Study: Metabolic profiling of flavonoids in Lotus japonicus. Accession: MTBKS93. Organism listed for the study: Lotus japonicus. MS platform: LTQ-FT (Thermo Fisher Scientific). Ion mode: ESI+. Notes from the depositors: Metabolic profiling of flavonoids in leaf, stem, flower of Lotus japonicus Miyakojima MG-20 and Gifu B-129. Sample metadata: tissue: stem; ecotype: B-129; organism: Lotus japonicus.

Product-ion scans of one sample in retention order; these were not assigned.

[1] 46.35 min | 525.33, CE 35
m_z:345.18; rel:50 | m_z:362.99; rel:11 | m_z:481.17; rel:5 | m_z:507.16; rel:100

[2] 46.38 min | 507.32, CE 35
m_z:235.11; rel:12 | m_z:253.12; rel:7 | m_z:270.99; rel:7 | m_z:289.08; rel:10 | m_z:309.18; rel:33 | m_z:327.18; rel:100 | m_z:328.26; rel:7 | m_z:345.17; rel:26 | m_z:434.92; rel:7 | m_z:435.10; rel:9 | m_z:435.30; rel:11 | m_z:437.86; rel:7 | m_z:439.87; rel:10 | m_z:453.11; rel:11 | m_z:463.23; rel:7 | m_z:471.16; rel:39 | m_z:488.97; rel:23 | m_z:489.25; rel:29

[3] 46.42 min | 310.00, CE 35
m_z:174.91; rel:7 | m_z:176.86; rel:12 | m_z:201.87; rel:14 | m_z:203.85; rel:22 | m_z:207.97; rel:6 | m_z:208.99; rel:6 | m_z:209.99; rel:6 | m_z:239.88; rel:5 | m_z:243.92; rel:24 | m_z:244.95; rel:15 | m_z:246.00; rel:64 | m_z:246.98; rel:17 | m_z:266.81; rel:7 | m_z:267.83; rel:50 | m_z:268.84; rel:7 | m_z:280.97; rel:12 | m_z:281.92; rel:100 | m_z:282.98; rel:12

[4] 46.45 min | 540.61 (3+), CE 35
m_z:456.21; rel:5 | m_z:491.14; rel:19 | m_z:491.45; rel:12 | m_z:497.49; rel:5 | m_z:497.72; rel:5 | m_z:498.18; rel:5 | m_z:509.51; rel:15 | m_z:509.80; rel:10 | m_z:510.18; rel:5 | m_z:525.43; rel:7 | m_z:525.71; rel:7 | m_z:526.00; rel:5 | m_z:679.81; rel:6 | m_z:680.16; rel:5 | m_z:736.32; rel:100 | m_z:736.72; rel:86 | m_z:737.27; rel:37 | m_z:737.83; rel:5

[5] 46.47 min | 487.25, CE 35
m_z:203.02; rel:42 | m_z:205.10; rel:19 | m_z:221.00; rel:74 | m_z:222.88; rel:15 | m_z:223.10; rel:19 | m_z:239.09; rel:18 | m_z:293.13; rel:14 | m_z:324.91; rel:22 | m_z:329.17; rel:25 | m_z:372.99; rel:17 | m_z:391.04; rel:14 | m_z:397.08; rel:14 | m_z:433.06; rel:31 | m_z:444.95; rel:22 | m_z:445.87; rel:14 | m_z:451.08; rel:70 | m_z:468.95; rel:100 | m_z:469.49; rel:14

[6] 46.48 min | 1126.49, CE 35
m_z:964.21; rel:5 | m_z:995.33; rel:5 | m_z:995.62; rel:6 | m_z:1065.54; rel:6 | m_z:1066.55; rel:100 | m_z:1067.54; rel:31 | m_z:1068.52; rel:10 | m_z:1068.73; rel:9 | m_z:1106.63; rel:24 | m_z:1107.57; rel:9

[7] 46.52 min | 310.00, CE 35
m_z:176.88; rel:11 | m_z:179.94; rel:4 | m_z:201.96; rel:10 | m_z:202.95; rel:5 | m_z:203.83; rel:24 | m_z:209.00; rel:7 | m_z:209.97; rel:5 | m_z:211.04; rel:5 | m_z:243.99; rel:31 | m_z:244.99; rel:23 | m_z:245.92; rel:67 | m_z:246.91; rel:17 | m_z:266.82; rel:10 | m_z:267.83; rel:63 | m_z:268.85; rel:7 | m_z:280.88; rel:13 | m_z:281.90; rel:100 | m_z:282.91; rel:11

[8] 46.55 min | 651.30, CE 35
m_z:337.05; rel:5 | m_z:436.14; rel:12 | m_z:437.14; rel:5 | m_z:461.95; rel:7 | m_z:479.79; rel:8 | m_z:480.04; rel:7 | m_z:494.05; rel:56 | m_z:495.02; rel:15 | m_z:591.04; rel:6 | m_z:601.06; rel:6 | m_z:615.07; rel:6 | m_z:619.06; rel:100 | m_z:620.10; rel:33 | m_z:633.17; rel:5

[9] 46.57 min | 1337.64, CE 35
m_z:423.28; rel:29 | m_z:441.17; rel:27 | m_z:581.15; rel:25 | m_z:599.06; rel:72 | m_z:605.08; rel:20 | m_z:616.47; rel:25 | m_z:616.69; rel:40 | m_z:616.99; rel:44 | m_z:796.90; rel:15 | m_z:797.18; rel:20 | m_z:810.71; rel:17 | m_z:852.84; rel:19 | m_z:1189.00; rel:22 | m_z:1190.17; rel:15 | m_z:1190.55; rel:29 | m_z:1191.04; rel:100 | m_z:1318.69; rel:15 | m_z:1319.02; rel:18

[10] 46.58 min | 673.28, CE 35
m_z:233.18; rel:4 | m_z:297.06; rel:7 | m_z:641.18; rel:100 | m_z:642.14; rel:38

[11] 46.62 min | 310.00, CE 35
m_z:174.91; rel:6 | m_z:176.91; rel:12 | m_z:201.79; rel:8 | m_z:202.02; rel:8 | m_z:203.92; rel:22 | m_z:207.96; rel:6 | m_z:208.93; rel:6 | m_z:243.90; rel:29 | m_z:244.94; rel:15 | m_z:245.92; rel:65 | m_z:246.80; rel:10 | m_z:247.03; rel:12 | m_z:266.81; rel:8 | m_z:267.83; rel:51 | m_z:268.83; rel:5 | m_z:280.91; rel:11 | m_z:281.96; rel:100 | m_z:282.92; rel:11

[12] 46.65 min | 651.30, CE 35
m_z:436.11; rel:14 | m_z:461.98; rel:8 | m_z:462.18; rel:8 | m_z:479.92; rel:9 | m_z:494.09; rel:70 | m_z:495.04; rel:16 | m_z:575.07; rel:5 | m_z:601.09; rel:8 | m_z:602.12; rel:4 | m_z:615.13; rel:6 | m_z:616.19; rel:4 | m_z:619.17; rel:100 | m_z:620.14; rel:38 | m_z:632.97; rel:5

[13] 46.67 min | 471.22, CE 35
m_z:184.86; rel:5 | m_z:202.95; rel:19 | m_z:234.95; rel:4 | m_z:259.00; rel:29 | m_z:260.09; rel:5 | m_z:291.11; rel:8 | m_z:292.25; rel:4 | m_z:309.05; rel:100 | m_z:310.09; rel:16 | m_z:453.18; rel:6 | m_z:453.45; rel:6

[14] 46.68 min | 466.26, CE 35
m_z:269.13; rel:28 | m_z:303.02; rel:33 | m_z:304.08; rel:5 | m_z:413.09; rel:58 | m_z:431.01; rel:100 | m_z:447.02; rel:6 | m_z:448.78; rel:24

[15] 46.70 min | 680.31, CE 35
m_z:203.12; rel:50 | m_z:221.02; rel:8 | m_z:230.91; rel:16 | m_z:248.78; rel:19 | m_z:302.88; rel:7 | m_z:388.90; rel:33 | m_z:406.16; rel:11 | m_z:406.78; rel:38 | m_z:424.68; rel:100 | m_z:450.99; rel:8 | m_z:626.61; rel:9 | m_z:626.96; rel:13 | m_z:644.77; rel:10 | m_z:644.99; rel:8 | m_z:651.11; rel:6 | m_z:661.10; rel:7 | m_z:665.80; rel:12 | m_z:666.27; rel:8

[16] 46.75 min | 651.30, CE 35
m_z:436.13; rel:14 | m_z:436.98; rel:5 | m_z:437.17; rel:6 | m_z:462.04; rel:10 | m_z:479.91; rel:9 | m_z:494.06; rel:65 | m_z:495.01; rel:15 | m_z:591.26; rel:4 | m_z:601.13; rel:8 | m_z:615.08; rel:7 | m_z:619.13; rel:100 | m_z:620.15; rel:39 | m_z:633.10; rel:5

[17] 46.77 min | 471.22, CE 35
m_z:202.98; rel:15 | m_z:244.55; rel:6 | m_z:258.95; rel:28 | m_z:260.11; rel:6 | m_z:291.03; rel:9 | m_z:309.08; rel:100 | m_z:310.08; rel:15 | m_z:453.27; rel:4

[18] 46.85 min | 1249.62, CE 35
m_z:405.27; rel:15 | m_z:423.24; rel:42 | m_z:441.01; rel:10 | m_z:441.23; rel:13 | m_z:581.15; rel:40 | m_z:581.36; rel:37 | m_z:599.05; rel:20 | m_z:599.29; rel:20 | m_z:748.67; rel:6 | m_z:905.13; rel:9 | m_z:910.77; rel:12 | m_z:922.16; rel:6 | m_z:922.64; rel:11 | m_z:922.81; rel:10 | m_z:1102.28; rel:10 | m_z:1102.99; rel:100 | m_z:1103.78; rel:6 | m_z:1221.80; rel:31

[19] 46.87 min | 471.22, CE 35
m_z:202.96; rel:16 | m_z:235.01; rel:7 | m_z:259.00; rel:32 | m_z:291.09; rel:11 | m_z:309.04; rel:100 | m_z:310.05; rel:17 | m_z:389.14; rel:5 | m_z:453.18; rel:6

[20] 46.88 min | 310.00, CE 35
m_z:176.91; rel:12 | m_z:187.06; rel:12 | m_z:201.92; rel:14 | m_z:203.91; rel:25 | m_z:209.04; rel:9 | m_z:243.96; rel:30 | m_z:244.95; rel:24 | m_z:245.93; rel:79 | m_z:246.96; rel:22 | m_z:251.08; rel:9 | m_z:266.90; rel:8 | m_z:267.82; rel:64 | m_z:268.78; rel:8 | m_z:279.03; rel:49 | m_z:280.86; rel:12 | m_z:281.87; rel:100 | m_z:282.97; rel:15 | m_z:296.03; rel:9

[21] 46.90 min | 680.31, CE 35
m_z:203.10; rel:44 | m_z:230.96; rel:21 | m_z:248.93; rel:14 | m_z:388.84; rel:31 | m_z:406.36; rel:15 | m_z:406.86; rel:58 | m_z:424.72; rel:100 | m_z:517.24; rel:19 | m_z:555.94; rel:13 | m_z:644.95; rel:13 | m_z:645.21; rel:14 | m_z:660.94; rel:19 | m_z:661.28; rel:21 | m_z:661.91; rel:16 | m_z:662.18; rel:23 | m_z:662.35; rel:19 | m_z:663.18; rel:18 | m_z:666.22; rel:50

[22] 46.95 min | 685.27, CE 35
m_z:242.92; rel:4 | m_z:244.95; rel:6 | m_z:286.94; rel:7 | m_z:288.89; rel:12 | m_z:403.01; rel:7 | m_z:421.09; rel:21 | m_z:455.05; rel:4 | m_z:463.03; rel:7 | m_z:465.05; rel:100 | m_z:466.05; rel:17 | m_z:469.04; rel:6 | m_z:509.13; rel:64 | m_z:510.13; rel:12 | m_z:641.17; rel:26 | m_z:642.15; rel:7 | m_z:667.03; rel:8

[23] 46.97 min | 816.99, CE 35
m_z:241.96; rel:8 | m_z:243.99; rel:6 | m_z:343.85; rel:8 | m_z:345.93; rel:14 | m_z:347.87; rel:7 | m_z:437.91; rel:38 | m_z:438.91; rel:10 | m_z:439.92; rel:100 | m_z:440.95; rel:20 | m_z:441.87; rel:41 | m_z:531.85; rel:6 | m_z:533.87; rel:11 | m_z:534.84; rel:5 | m_z:535.87; rel:7 | m_z:619.02; rel:7 | m_z:620.98; rel:5 | m_z:798.13; rel:7 | m_z:798.35; rel:4

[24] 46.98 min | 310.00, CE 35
m_z:176.86; rel:13 | m_z:187.01; rel:6 | m_z:201.91; rel:13 | m_z:203.83; rel:26 | m_z:207.95; rel:8 | m_z:209.04; rel:12 | m_z:209.93; rel:7 | m_z:243.92; rel:27 | m_z:244.99; rel:18 | m_z:245.92; rel:69 | m_z:246.95; rel:21 | m_z:266.81; rel:9 | m_z:267.82; rel:65 | m_z:268.85; rel:11 | m_z:279.01; rel:30 | m_z:280.95; rel:11 | m_z:281.90; rel:100 | m_z:282.95; rel:17

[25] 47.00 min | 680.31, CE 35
m_z:203.01; rel:27 | m_z:203.17; rel:28 | m_z:221.01; rel:17 | m_z:230.90; rel:16 | m_z:248.70; rel:18 | m_z:248.94; rel:18 | m_z:302.91; rel:7 | m_z:388.78; rel:30 | m_z:406.80; rel:42 | m_z:424.72; rel:100 | m_z:451.00; rel:9 | m_z:517.11; rel:7 | m_z:627.07; rel:7 | m_z:644.89; rel:11 | m_z:661.11; rel:9 | m_z:662.31; rel:8 | m_z:665.83; rel:7 | m_z:666.29; rel:7

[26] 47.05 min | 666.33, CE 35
m_z:275.18; rel:54 | m_z:293.06; rel:66 | m_z:310.96; rel:100 | m_z:373.03; rel:13 | m_z:451.05; rel:15 | m_z:468.92; rel:24 | m_z:472.98; rel:10 | m_z:490.08; rel:11 | m_z:630.82; rel:12 | m_z:630.99; rel:12 | m_z:631.21; rel:10 | m_z:632.79; rel:24 | m_z:633.09; rel:34 | m_z:634.14; rel:13 | m_z:647.01; rel:62 | m_z:648.18; rel:42 | m_z:648.73; rel:23 | m_z:649.00; rel:24

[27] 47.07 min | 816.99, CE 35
m_z:241.98; rel:8 | m_z:243.96; rel:5 | m_z:343.84; rel:9 | m_z:345.83; rel:13 | m_z:347.87; rel:6 | m_z:437.94; rel:39 | m_z:438.89; rel:8 | m_z:439.82; rel:100 | m_z:440.85; rel:15 | m_z:441.90; rel:38 | m_z:442.89; rel:5 | m_z:457.49; rel:5 | m_z:531.70; rel:6 | m_z:531.93; rel:6 | m_z:533.87; rel:14 | m_z:535.89; rel:7 | m_z:619.02; rel:5 | m_z:798.20; rel:5

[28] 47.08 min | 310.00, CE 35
m_z:176.96; rel:13 | m_z:201.91; rel:13 | m_z:202.90; rel:8 | m_z:203.87; rel:31 | m_z:208.04; rel:7 | m_z:209.01; rel:10 | m_z:211.00; rel:7 | m_z:244.01; rel:37 | m_z:245.02; rel:20 | m_z:245.96; rel:69 | m_z:246.99; rel:22 | m_z:266.91; rel:7 | m_z:267.86; rel:65 | m_z:268.83; rel:9 | m_z:279.00; rel:9 | m_z:280.90; rel:14 | m_z:281.90; rel:100 | m_z:282.91; rel:12

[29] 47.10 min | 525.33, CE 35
m_z:327.17; rel:15 | m_z:345.15; rel:74 | m_z:363.00; rel:100 | m_z:507.14; rel:28

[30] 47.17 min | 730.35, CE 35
m_z:271.04; rel:6 | m_z:288.87; rel:10 | m_z:500.59; rel:6 | m_z:500.97; rel:11 | m_z:501.26; rel:6 | m_z:518.42; rel:13 | m_z:518.86; rel:27 | m_z:536.90; rel:99 | m_z:553.63; rel:9 | m_z:553.99; rel:8 | m_z:554.28; rel:6 | m_z:567.11; rel:10 | m_z:567.26; rel:9 | m_z:569.21; rel:7 | m_z:694.76; rel:25 | m_z:695.08; rel:20 | m_z:711.18; rel:8 | m_z:712.77; rel:100

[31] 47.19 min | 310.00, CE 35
m_z:174.87; rel:7 | m_z:176.91; rel:10 | m_z:201.91; rel:14 | m_z:202.96; rel:5 | m_z:203.91; rel:25 | m_z:207.97; rel:6 | m_z:209.04; rel:12 | m_z:210.97; rel:5 | m_z:244.04; rel:28 | m_z:245.00; rel:24 | m_z:245.99; rel:69 | m_z:246.96; rel:16 | m_z:266.85; rel:5 | m_z:267.86; rel:56 | m_z:268.84; rel:6 | m_z:280.92; rel:11 | m_z:281.91; rel:100 | m_z:282.91; rel:13

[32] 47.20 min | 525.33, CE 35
m_z:327.18; rel:14 | m_z:345.19; rel:76 | m_z:363.00; rel:100 | m_z:507.15; rel:27

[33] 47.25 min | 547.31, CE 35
m_z:284.45; rel:4 | m_z:367.20; rel:5 | m_z:385.17; rel:100 | m_z:386.09; rel:18 | m_z:386.31; rel:16 | m_z:387.15; rel:5 | m_z:413.91; rel:4 | m_z:427.17; rel:4 | m_z:456.64; rel:4 | m_z:473.30; rel:6 | m_z:485.98; rel:5 | m_z:493.96; rel:4 | m_z:499.45; rel:6 | m_z:502.86; rel:7 | m_z:503.13; rel:10 | m_z:503.67; rel:5 | m_z:522.72; rel:6 | m_z:529.13; rel:5

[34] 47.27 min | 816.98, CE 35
m_z:241.92; rel:7 | m_z:343.78; rel:5 | m_z:344.04; rel:6 | m_z:345.91; rel:16 | m_z:347.95; rel:5 | m_z:437.92; rel:37 | m_z:438.90; rel:11 | m_z:439.91; rel:100 | m_z:440.89; rel:13 | m_z:441.90; rel:41 | m_z:442.92; rel:7 | m_z:457.48; rel:5 | m_z:531.94; rel:7 | m_z:533.92; rel:13 | m_z:535.80; rel:5 | m_z:619.04; rel:6 | m_z:786.28; rel:5 | m_z:799.28; rel:5

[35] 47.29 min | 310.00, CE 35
m_z:176.90; rel:10 | m_z:201.85; rel:13 | m_z:202.83; rel:4 | m_z:203.87; rel:23 | m_z:208.01; rel:6 | m_z:208.96; rel:10 | m_z:209.94; rel:7 | m_z:243.95; rel:36 | m_z:244.91; rel:26 | m_z:245.96; rel:68 | m_z:246.94; rel:21 | m_z:265.86; rel:6 | m_z:266.86; rel:8 | m_z:267.82; rel:64 | m_z:268.79; rel:6 | m_z:280.95; rel:11 | m_z:281.92; rel:100 | m_z:282.95; rel:14

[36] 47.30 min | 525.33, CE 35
m_z:327.22; rel:19 | m_z:345.19; rel:86 | m_z:363.03; rel:100 | m_z:481.10; rel:7 | m_z:481.31; rel:7 | m_z:507.10; rel:44 | m_z:508.86; rel:4

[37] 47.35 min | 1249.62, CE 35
m_z:405.31; rel:12 | m_z:423.16; rel:46 | m_z:567.01; rel:13 | m_z:580.63; rel:12 | m_z:581.14; rel:71 | m_z:598.82; rel:13 | m_z:599.09; rel:13 | m_z:810.29; rel:22 | m_z:810.78; rel:16 | m_z:922.16; rel:15 | m_z:922.60; rel:18 | m_z:941.16; rel:11 | m_z:1103.00; rel:100 | m_z:1185.68; rel:11 | m_z:1200.33; rel:13 | m_z:1221.49; rel:22 | m_z:1229.82; rel:37 | m_z:1230.95; rel:12

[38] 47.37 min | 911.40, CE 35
m_z:691.23; rel:17 | m_z:692.30; rel:7 | m_z:733.17; rel:4 | m_z:735.27; rel:100 | m_z:736.28; rel:34 | m_z:867.22; rel:4

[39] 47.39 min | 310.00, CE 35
m_z:176.87; rel:15 | m_z:201.88; rel:17 | m_z:202.99; rel:5 | m_z:203.90; rel:21 | m_z:208.97; rel:6 | m_z:210.03; rel:7 | m_z:224.85; rel:5 | m_z:243.99; rel:28 | m_z:245.03; rel:19 | m_z:245.99; rel:71 | m_z:246.95; rel:22 | m_z:266.82; rel:9 | m_z:267.83; rel:66 | m_z:268.87; rel:9 | m_z:280.95; rel:13 | m_z:281.91; rel:100 | m_z:282.66; rel:7 | m_z:282.90; rel:10

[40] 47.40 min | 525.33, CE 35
m_z:289.05; rel:5 | m_z:327.19; rel:23 | m_z:345.15; rel:100 | m_z:363.04; rel:92 | m_z:481.18; rel:12 | m_z:494.02; rel:4 | m_z:506.15; rel:5 | m_z:507.11; rel:53 | m_z:507.71; rel:4 | m_z:508.07; rel:4

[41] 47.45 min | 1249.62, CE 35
m_z:405.17; rel:12 | m_z:405.46; rel:12 | m_z:423.24; rel:50 | m_z:441.03; rel:15 | m_z:581.07; rel:55 | m_z:581.27; rel:55 | m_z:599.04; rel:19 | m_z:743.08; rel:12 | m_z:810.27; rel:20 | m_z:810.76; rel:30 | m_z:811.35; rel:10 | m_z:910.71; rel:13 | m_z:922.64; rel:10 | m_z:1102.33; rel:17 | m_z:1103.01; rel:100 | m_z:1103.99; rel:24 | m_z:1220.49; rel:10 | m_z:1226.67; rel:28

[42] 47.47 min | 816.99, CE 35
m_z:241.90; rel:8 | m_z:244.02; rel:7 | m_z:343.82; rel:13 | m_z:345.83; rel:20 | m_z:347.83; rel:8 | m_z:437.92; rel:46 | m_z:438.97; rel:7 | m_z:439.91; rel:100 | m_z:440.94; rel:21 | m_z:441.86; rel:52 | m_z:442.82; rel:7 | m_z:443.87; rel:7 | m_z:457.47; rel:9 | m_z:457.76; rel:6 | m_z:531.97; rel:6 | m_z:533.91; rel:19 | m_z:535.97; rel:5 | m_z:736.24; rel:6

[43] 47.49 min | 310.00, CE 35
m_z:176.96; rel:16 | m_z:201.86; rel:15 | m_z:203.87; rel:23 | m_z:208.00; rel:8 | m_z:208.96; rel:8 | m_z:209.18; rel:4 | m_z:210.01; rel:6 | m_z:210.97; rel:5 | m_z:243.96; rel:35 | m_z:245.00; rel:23 | m_z:245.99; rel:70 | m_z:246.95; rel:16 | m_z:266.85; rel:11 | m_z:267.83; rel:69 | m_z:268.79; rel:5 | m_z:280.88; rel:14 | m_z:281.90; rel:100 | m_z:282.91; rel:12

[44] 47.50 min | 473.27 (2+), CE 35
m_z:202.95; rel:22 | m_z:293.12; rel:19 | m_z:294.22; rel:4 | m_z:311.19; rel:100 | m_z:312.14; rel:20 | m_z:353.13; rel:37 | m_z:354.20; rel:12 | m_z:374.98; rel:7 | m_z:377.45; rel:4 | m_z:383.11; rel:11 | m_z:383.36; rel:10 | m_z:413.14; rel:10 | m_z:415.18; rel:5 | m_z:428.09; rel:5 | m_z:448.61; rel:5 | m_z:455.11; rel:14 | m_z:456.09; rel:6 | m_z:457.03; rel:5

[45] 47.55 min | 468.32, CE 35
m_z:271.09; rel:10 | m_z:288.98; rel:98 | m_z:304.99; rel:10 | m_z:423.06; rel:5 | m_z:427.55; rel:6 | m_z:441.90; rel:7 | m_z:442.19; rel:7 | m_z:442.61; rel:6 | m_z:443.02; rel:7 | m_z:449.02; rel:7 | m_z:449.40; rel:5 | m_z:450.64; rel:100 | m_z:450.93; rel:99 | m_z:457.38; rel:9 | m_z:457.90; rel:5 | m_z:458.23; rel:7 | m_z:459.52; rel:4

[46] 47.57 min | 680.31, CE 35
m_z:203.08; rel:91 | m_z:230.88; rel:37 | m_z:248.83; rel:35 | m_z:388.78; rel:34 | m_z:389.04; rel:32 | m_z:406.61; rel:58 | m_z:406.95; rel:53 | m_z:424.76; rel:100 | m_z:433.10; rel:26 | m_z:450.84; rel:26 | m_z:451.09; rel:31 | m_z:626.96; rel:46 | m_z:645.03; rel:31 | m_z:660.91; rel:44 | m_z:661.16; rel:43 | m_z:663.12; rel:40 | m_z:665.71; rel:27 | m_z:666.28; rel:25

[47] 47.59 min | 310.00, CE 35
m_z:174.82; rel:7 | m_z:176.91; rel:12 | m_z:201.91; rel:15 | m_z:203.85; rel:28 | m_z:208.01; rel:6 | m_z:209.01; rel:7 | m_z:243.97; rel:31 | m_z:244.94; rel:21 | m_z:245.94; rel:64 | m_z:246.86; rel:15 | m_z:266.73; rel:8 | m_z:266.95; rel:8 | m_z:267.82; rel:72 | m_z:268.83; rel:7 | m_z:280.92; rel:17 | m_z:281.87; rel:100 | m_z:282.85; rel:11 | m_z:283.08; rel:10

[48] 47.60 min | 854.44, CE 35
m_z:429.01; rel:8 | m_z:441.13; rel:17 | m_z:459.18; rel:100 | m_z:460.09; rel:9 | m_z:477.22; rel:81 | m_z:495.10; rel:21 | m_z:567.22; rel:8 | m_z:573.16; rel:9 | m_z:573.35; rel:9 | m_z:585.19; rel:25 | m_z:603.13; rel:38 | m_z:621.13; rel:41 | m_z:639.15; rel:60 | m_z:765.10; rel:11 | m_z:783.22; rel:27 | m_z:800.92; rel:9 | m_z:835.29; rel:8 | m_z:837.21; rel:11

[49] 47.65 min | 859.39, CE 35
m_z:469.17; rel:13 | m_z:631.22; rel:100 | m_z:632.17; rel:30 | m_z:633.21; rel:5 | m_z:697.23; rel:11 | m_z:698.25; rel:4

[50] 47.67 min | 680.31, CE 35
m_z:203.08; rel:100 | m_z:230.92; rel:21 | m_z:388.80; rel:34 | m_z:406.78; rel:50 | m_z:424.77; rel:70 | m_z:433.18; rel:23 | m_z:438.03; rel:12 | m_z:450.83; rel:26 | m_z:451.05; rel:37 | m_z:626.99; rel:31 | m_z:644.83; rel:13 | m_z:645.08; rel:15 | m_z:654.37; rel:14 | m_z:661.08; rel:29 | m_z:662.05; rel:22 | m_z:662.83; rel:12 | m_z:663.03; rel:13 | m_z:666.26; rel:27

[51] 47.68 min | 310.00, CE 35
m_z:176.85; rel:11 | m_z:201.93; rel:13 | m_z:203.92; rel:24 | m_z:207.92; rel:6 | m_z:209.00; rel:10 | m_z:210.01; rel:6 | m_z:239.84; rel:5 | m_z:244.00; rel:29 | m_z:245.05; rel:16 | m_z:245.99; rel:64 | m_z:246.99; rel:18 | m_z:266.96; rel:9 | m_z:267.90; rel:54 | m_z:268.89; rel:6 | m_z:280.91; rel:15 | m_z:281.92; rel:100 | m_z:282.91; rel:13

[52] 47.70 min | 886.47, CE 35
m_z:433.14; rel:10 | m_z:459.18; rel:57 | m_z:477.15; rel:100 | m_z:491.15; rel:6 | m_z:508.87; rel:5 | m_z:509.22; rel:6 | m_z:573.05; rel:5 | m_z:585.19; rel:10 | m_z:603.19; rel:16 | m_z:620.84; rel:6 | m_z:621.14; rel:12 | m_z:638.91; rel:5 | m_z:670.81; rel:6 | m_z:724.18; rel:6 | m_z:783.09; rel:7 | m_z:829.18; rel:8 | m_z:829.78; rel:8 | m_z:866.89; rel:6

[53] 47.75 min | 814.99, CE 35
m_z:241.88; rel:10 | m_z:243.91; rel:5 | m_z:343.91; rel:16 | m_z:345.89; rel:21 | m_z:437.87; rel:100 | m_z:438.88; rel:17 | m_z:439.90; rel:97 | m_z:440.90; rel:10 | m_z:441.91; rel:25 | m_z:455.56; rel:10 | m_z:457.33; rel:6 | m_z:457.70; rel:5 | m_z:531.84; rel:19 | m_z:533.88; rel:17 | m_z:617.03; rel:6 | m_z:618.99; rel:10 | m_z:769.15; rel:7 | m_z:795.04; rel:6

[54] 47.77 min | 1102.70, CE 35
m_z:485.18; rel:18 | m_z:485.95; rel:10 | m_z:504.26; rel:9 | m_z:607.21; rel:16 | m_z:647.11; rel:22 | m_z:647.36; rel:16 | m_z:648.32; rel:14 | m_z:665.14; rel:100 | m_z:666.12; rel:38 | m_z:667.21; rel:9 | m_z:892.16; rel:16 | m_z:1043.35; rel:46 | m_z:1044.19; rel:17 | m_z:1044.43; rel:28 | m_z:1083.37; rel:30 | m_z:1083.57; rel:23 | m_z:1084.25; rel:11 | m_z:1084.58; rel:11

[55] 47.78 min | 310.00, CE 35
m_z:174.87; rel:6 | m_z:176.89; rel:11 | m_z:201.92; rel:18 | m_z:203.87; rel:24 | m_z:208.04; rel:6 | m_z:209.06; rel:6 | m_z:239.88; rel:7 | m_z:243.99; rel:36 | m_z:244.92; rel:20 | m_z:245.08; rel:21 | m_z:245.99; rel:85 | m_z:246.91; rel:17 | m_z:266.87; rel:9 | m_z:267.86; rel:67 | m_z:268.84; rel:7 | m_z:280.91; rel:13 | m_z:281.91; rel:100 | m_z:282.96; rel:10

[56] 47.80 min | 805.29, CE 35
m_z:311.02; rel:44 | m_z:323.00; rel:100 | m_z:364.99; rel:59 | m_z:389.10; rel:42 | m_z:509.05; rel:48 | m_z:527.06; rel:65 | m_z:539.10; rel:42 | m_z:557.04; rel:63 | m_z:582.94; rel:34 | m_z:631.05; rel:37 | m_z:721.23; rel:32 | m_z:757.05; rel:50 | m_z:757.26; rel:37 | m_z:774.80; rel:56 | m_z:775.11; rel:38 | m_z:786.25; rel:57 | m_z:786.89; rel:53 | m_z:787.13; rel:82

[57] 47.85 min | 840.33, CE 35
m_z:311.10; rel:25 | m_z:323.12; rel:30 | m_z:325.04; rel:15 | m_z:365.10; rel:15 | m_z:447.09; rel:19 | m_z:464.84; rel:12 | m_z:508.97; rel:9 | m_z:527.08; rel:15 | m_z:541.14; rel:11 | m_z:557.03; rel:13 | m_z:559.06; rel:11 | m_z:582.88; rel:12 | m_z:600.86; rel:17 | m_z:615.23; rel:11 | m_z:757.10; rel:16 | m_z:774.98; rel:26 | m_z:804.83; rel:100 | m_z:805.90; rel:25

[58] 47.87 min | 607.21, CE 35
m_z:194.82; rel:9 | m_z:195.04; rel:7 | m_z:236.03; rel:4 | m_z:365.14; rel:7 | m_z:368.07; rel:10 | m_z:395.19; rel:7 | m_z:397.18; rel:44 | m_z:409.91; rel:7 | m_z:410.18; rel:8 | m_z:410.95; rel:4 | m_z:411.12; rel:5 | m_z:429.06; rel:4 | m_z:436.08; rel:18 | m_z:448.16; rel:100 | m_z:577.15; rel:18 | m_z:590.09; rel:5

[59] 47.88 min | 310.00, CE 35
m_z:174.83; rel:6 | m_z:176.85; rel:11 | m_z:201.87; rel:14 | m_z:202.91; rel:5 | m_z:203.95; rel:20 | m_z:207.91; rel:8 | m_z:208.96; rel:8 | m_z:209.94; rel:5 | m_z:243.96; rel:25 | m_z:244.98; rel:19 | m_z:246.00; rel:56 | m_z:246.96; rel:17 | m_z:266.82; rel:6 | m_z:267.86; rel:54 | m_z:268.92; rel:4 | m_z:280.91; rel:14 | m_z:281.92; rel:100 | m_z:282.90; rel:15

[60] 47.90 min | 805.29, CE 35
m_z:311.09; rel:39 | m_z:323.05; rel:100 | m_z:325.08; rel:40 | m_z:365.07; rel:44 | m_z:367.08; rel:36 | m_z:447.08; rel:43 | m_z:508.99; rel:34 | m_z:509.18; rel:32 | m_z:527.01; rel:73 | m_z:527.26; rel:65 | m_z:539.12; rel:66 | m_z:540.91; rel:34 | m_z:557.06; rel:44 | m_z:583.03; rel:48 | m_z:600.94; rel:58 | m_z:756.96; rel:40 | m_z:774.94; rel:51 | m_z:787.08; rel:35
